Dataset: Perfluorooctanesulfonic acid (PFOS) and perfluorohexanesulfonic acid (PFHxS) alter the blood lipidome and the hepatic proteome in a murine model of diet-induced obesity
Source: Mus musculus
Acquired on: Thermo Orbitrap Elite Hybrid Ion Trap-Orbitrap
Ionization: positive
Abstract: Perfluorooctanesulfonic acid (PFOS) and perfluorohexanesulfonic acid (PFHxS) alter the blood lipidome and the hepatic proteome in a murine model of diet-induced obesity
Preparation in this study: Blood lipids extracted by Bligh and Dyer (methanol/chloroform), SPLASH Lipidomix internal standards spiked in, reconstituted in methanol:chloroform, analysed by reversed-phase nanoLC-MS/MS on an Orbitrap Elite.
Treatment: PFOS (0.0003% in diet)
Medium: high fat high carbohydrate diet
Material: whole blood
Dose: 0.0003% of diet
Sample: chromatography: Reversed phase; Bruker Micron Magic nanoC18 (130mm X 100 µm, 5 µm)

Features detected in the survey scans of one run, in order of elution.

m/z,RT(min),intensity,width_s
878.196,46.14,3.6e3,41
523.132,46.14,3.1e3,21
1297.359,46.14,2.8e3,31
429.623,46.14,2.7e3,95
581.121,46.14,2.5e3,57
827.190,46.14,2.5e3,62
429.527,46.14,2.4e3,45
760.199,46.14,2.2e3,79
429.543,46.14,2.2e3,51
640.072,46.14,2.1e3,29
428.590,46.14,2.1e3,51
785.129,46.14,2.0e3,21
428.636,46.14,2.0e3,49
355.403,46.14,2.0e3,58
429.707,46.14,1.8e3,41
429.645,46.14,1.8e3,39
1230.296,46.14,1.8e3,33
656.120,46.14,1.8e3,27
429.462,46.14,1.8e3,41
450.096,46.14,1.8e3,30
916.192,46.14,1.8e3,59
419.038,46.14,1.7e3,45
990.212,46.14,1.6e3,42
936.219,46.14,1.6e3,84
360.362,46.14,1.6e3,43
428.613,46.14,1.6e3,25
802.161,46.14,1.6e3,37
429.671,46.21,2.4e3,66
429.503,46.21,1.9e3,76
771.077,46.21,1.8e3,33
1082.258,46.21,1.7e3,40
633.148,46.28,3.7e3,78
429.700,46.28,2.7e3,57
766.156,46.28,1.4e3,33
429.568,46.28,1.4e3,34
691.194,46.28,1.4e3,33
853.248,46.28,1.2e3,21
417.040,46.35,5.8e3,20
429.535,46.35,2.1e3,34
429.580,46.35,1.9e3,32
